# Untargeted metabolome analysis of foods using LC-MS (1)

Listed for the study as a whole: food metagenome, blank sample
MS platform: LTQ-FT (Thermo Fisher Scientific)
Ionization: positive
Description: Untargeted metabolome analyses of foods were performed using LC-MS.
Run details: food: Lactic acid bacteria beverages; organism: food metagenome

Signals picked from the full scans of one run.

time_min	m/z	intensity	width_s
43.97	555.293	1.6e6	19
43.97	589.643	4.3e5	19
43.97	1109.580	1.3e5	19
44.13	1089.525	1.8e5	25
44.22	624.837	1.2e5	16
44.22	545.790	1.0e5	16
44.30	676.342	2.9e5	15
44.30	874.955	1.8e5	20
44.46	806.409	3.3e6	19
44.46	403.708	5.0e5	19
44.46	526.817	1.6e5	19
44.53	1007.995	4.4e5	18
44.53	848.930	2.1e5	43
44.53	672.331	1.3e5	18
44.61	568.298	1.5e6	18
44.61	740.864	1.3e5	18
44.77	648.372	5.4e5	24
44.77	582.298	1.9e5	32
44.77	683.856	1.3e5	14
44.85	545.309	1.1e5	20
44.93	889.982	9.7e4	25
45.02	910.477	9.3e4	39
45.11	981.788	1.9e5	30
45.11	610.330	1.7e5	25
45.19	1025.567	2.4e6	24
45.19	513.287	2.1e6	24
45.27	1100.578	3.8e5	24
45.27	550.792	3.0e5	24
45.27	864.953	1.8e5	19
45.43	1065.508	2.5e5	14
45.43	618.361	1.6e5	14
45.43	711.008	1.1e5	18
45.50	576.350	1.7e7	24
45.50	1151.696	1.8e6	19
45.50	1041.503	1.4e5	24
45.50	521.256	1.1e5	19
45.57	927.767	2.0e5	14
45.57	405.238	1.8e5	19
45.57	902.219	1.5e5	24
45.57	901.966	1.1e5	24
45.66	636.340	5.1e5	29
45.66	691.861	1.5e5	20
45.66	1271.670	1.2e5	25
45.66	910.150	1.1e5	20
45.74	987.758	2.6e5	25
45.74	987.508	2.0e5	25
45.83	974.558	1.0e6	16
45.83	821.192	8.4e5	26
45.83	820.942	7.8e5	26
45.83	487.782	4.8e5	16
45.83	820.690	4.0e5	31
45.83	821.692	3.4e5	31
45.83	849.702	3.3e5	31
45.83	861.705	2.3e5	26
45.83	861.454	2.1e5	26
45.83	1094.253	1.3e5	26
45.83	639.366	1.3e5	30
45.83	861.206	1.1e5	26
45.83	862.205	1.0e5	21
45.91	849.452	3.1e5	31
45.91	849.202	1.7e5	21
46.00	906.731	9.9e5	26
46.00	906.481	8.9e5	26
46.00	873.750	4.9e5	21
46.00	906.229	4.3e5	26
46.00	1310.120	4.3e5	21
46.00	572.841	3.3e5	21
46.00	947.242	2.6e5	31
46.00	946.992	2.4e5	26
46.00	946.744	1.2e5	26
46.00	542.807	1.1e5	21
46.00	1208.296	9.7e4	21
46.09	927.465	4.6e5	21
46.09	907.232	4.5e5	26
46.09	684.389	1.4e5	15
46.25	603.356	7.8e5	35
46.25	763.898	1.1e5	19
46.41	855.948	2.1e5	28
46.48	1017.549	9.4e4	34
46.55	960.497	9.8e4	25
46.64	767.421	1.2e5	20
46.64	1150.629	1.1e5	25
46.82	693.912	2.3e5	14
46.90	522.335	6.3e5	18
46.90	801.888	9.8e4	18
46.97	607.335	7.8e5	18
46.97	1213.662	7.3e5	18
46.97	579.356	2.0e5	18
47.03	602.331	2.3e6	17
47.03	776.425	1.9e6	17
47.03	748.371	7.1e5	17
47.03	784.939	2.4e5	17
47.19	650.851	7.7e6	18
47.19	1300.697	3.1e6	18
47.19	935.487	7.1e5	23
47.19	935.237	6.2e5	23
47.19	934.986	3.3e5	23
47.19	669.826	9.2e4	18
47.26	899.479	8.0e5	23
47.26	935.987	3.5e5	28
